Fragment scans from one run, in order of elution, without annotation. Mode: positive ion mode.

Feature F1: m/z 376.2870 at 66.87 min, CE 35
108.932 (8), 112.909 (9), 168.832 (7), 190.842 (14), 195.156 (9), 210.082 (10), 228.253 (12), 242.158 (45), 262.226 (8), 266.061 (11), 277.091 (8), 288.262 (7), 297.069 (10), 300.163 (21), 302.129 (15), 304.006 (11), 311.366 (14), 313.178 (9), 320.936 (12), 323.329 (21), 330.038 (16), 331.121 (61), 332.191 (20), 341.254 (12), 348.133 (31), 358.181 (100), 359.017 (64), 359.653 (12)

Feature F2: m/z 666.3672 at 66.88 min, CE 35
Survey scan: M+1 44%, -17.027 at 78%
187.174 (18), 233.996 (26), 241.164 (14), 286.940 (97), 326.109 (14), 329.088 (18), 361.062 (10), 377.128 (14), 389.382 (12), 393.218 (11), 434.507 (11), 437.231 (33), 453.279 (11), 455.413 (23), 477.577 (18), 481.207 (13), 495.360 (11), 505.367 (10), 521.209 (25), 523.144 (14), 533.344 (16), 534.895 (100), 569.216 (23), 595.251 (13), 621.414 (47), 635.360 (25), 649.033 (24), 649.739 (12)

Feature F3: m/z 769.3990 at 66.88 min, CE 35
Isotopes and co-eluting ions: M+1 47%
257.106 (9), 270.994 (7), 339.151 (7), 341.362 (10), 390.875 (7), 393.364 (12), 411.733 (7), 445.515 (12), 483.426 (8), 503.430 (17), 533.408 (12), 535.374 (11), 552.684 (13), 555.789 (7), 565.264 (11), 587.886 (16), 589.442 (18), 607.278 (35), 607.945 (7), 611.758 (7), 622.226 (8), 635.289 (16), 636.846 (9), 647.206 (10), 683.685 (8), 709.435 (7), 733.237 (21), 751.453 (100)

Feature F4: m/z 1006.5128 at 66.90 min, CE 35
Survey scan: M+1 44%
765.550 (3), 826.186 (5), 858.422 (2), 859.477 (4), 872.998 (4), 909.279 (3), 962.438 (3), 970.471 (10), 987.168 (3), 988.306 (100)

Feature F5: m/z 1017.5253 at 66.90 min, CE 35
308.196 (45), 309.174 (12), 353.967 (4), 461.208 (7), 470.216 (12), 529.686 (6), 530.528 (7), 640.382 (5), 675.219 (5), 707.441 (5), 708.586 (9), 726.019 (32), 769.023 (7), 785.514 (4), 819.459 (20), 837.549 (13), 854.675 (35), 855.429 (100), 870.133 (5), 887.268 (6), 888.244 (40), 899.145 (4), 942.370 (12), 954.696 (4), 957.057 (5), 971.538 (7), 981.396 (10), 999.416 (55)

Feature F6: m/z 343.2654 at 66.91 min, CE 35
307.262 (4), 325.227 (100)

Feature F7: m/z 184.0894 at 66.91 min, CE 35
86.042 (8), 88.108 (2), 110.030 (3), 114.132 (2), 123.991 (6), 130.002 (3), 138.058 (8), 139.902 (7), 141.980 (6), 142.934 (23), 148.052 (50), 154.051 (3), 156.119 (8), 165.923 (100), 167.022 (3), 174.987 (2)

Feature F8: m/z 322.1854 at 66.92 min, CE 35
111.023 (12), 113.017 (21), 134.035 (3), 146.863 (4), 155.018 (5), 164.018 (4), 187.215 (3), 188.141 (4), 191.054 (4), 232.233 (6), 237.160 (5), 252.174 (4), 259.013 (5), 260.088 (5), 262.245 (11), 264.256 (7), 266.131 (5), 276.196 (4), 277.047 (4), 278.143 (4), 280.224 (9), 285.777 (18), 294.245 (12), 295.267 (11), 301.144 (9), 303.966 (100), 305.183 (13), 308.292 (6)

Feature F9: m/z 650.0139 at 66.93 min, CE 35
209.132 (6), 228.139 (7), 264.221 (5), 271.213 (12), 272.143 (12), 273.104 (8), 282.232 (7), 291.186 (9), 301.280 (7), 368.911 (4), 417.402 (5), 419.139 (8), 434.671 (9), 461.180 (9), 463.283 (20), 487.911 (13), 505.426 (6), 508.907 (8), 533.173 (11), 575.529 (12), 576.309 (5), 589.415 (11), 604.249 (5), 612.921 (5), 616.360 (8), 617.297 (5), 631.238 (100), 632.764 (11)

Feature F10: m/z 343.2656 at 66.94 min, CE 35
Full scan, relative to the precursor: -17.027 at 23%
307.259 (3), 325.230 (100)

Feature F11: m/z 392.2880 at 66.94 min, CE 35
148.944 (100), 150.038 (48), 157.127 (4), 164.140 (3), 166.921 (29), 167.903 (14), 171.174 (4), 187.953 (9), 189.199 (4), 231.019 (13), 274.251 (4), 280.111 (18), 296.891 (6), 298.118 (4), 332.330 (5), 333.967 (4), 343.018 (6), 344.184 (3), 347.174 (8), 348.081 (5), 349.195 (6), 352.363 (5), 360.346 (5), 362.120 (5), 364.274 (5), 368.678 (4), 374.183 (60), 375.273 (34)

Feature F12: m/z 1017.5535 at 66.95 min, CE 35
308.018 (51), 315.843 (10), 462.394 (11), 530.556 (19), 540.282 (9), 690.599 (11), 707.606 (12), 716.700 (9), 725.223 (13), 726.340 (22), 766.251 (10), 769.497 (8), 774.240 (10), 780.620 (9), 801.199 (9), 819.312 (22), 836.512 (20), 837.348 (27), 854.709 (25), 855.460 (100), 869.871 (9), 888.204 (54), 908.973 (9), 914.264 (13), 942.364 (15), 957.108 (8), 981.483 (22), 999.413 (84)

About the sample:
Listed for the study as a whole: Petroselinum crispum, blank sample
Instrument: LTQ-FT (Thermo Fisher Scientific)
This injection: organism: Petroselinum crispum; tissue: shoot; cultivar: Paramount; treatment: greenhouse grown
Title: LC-MS analysis of parsley
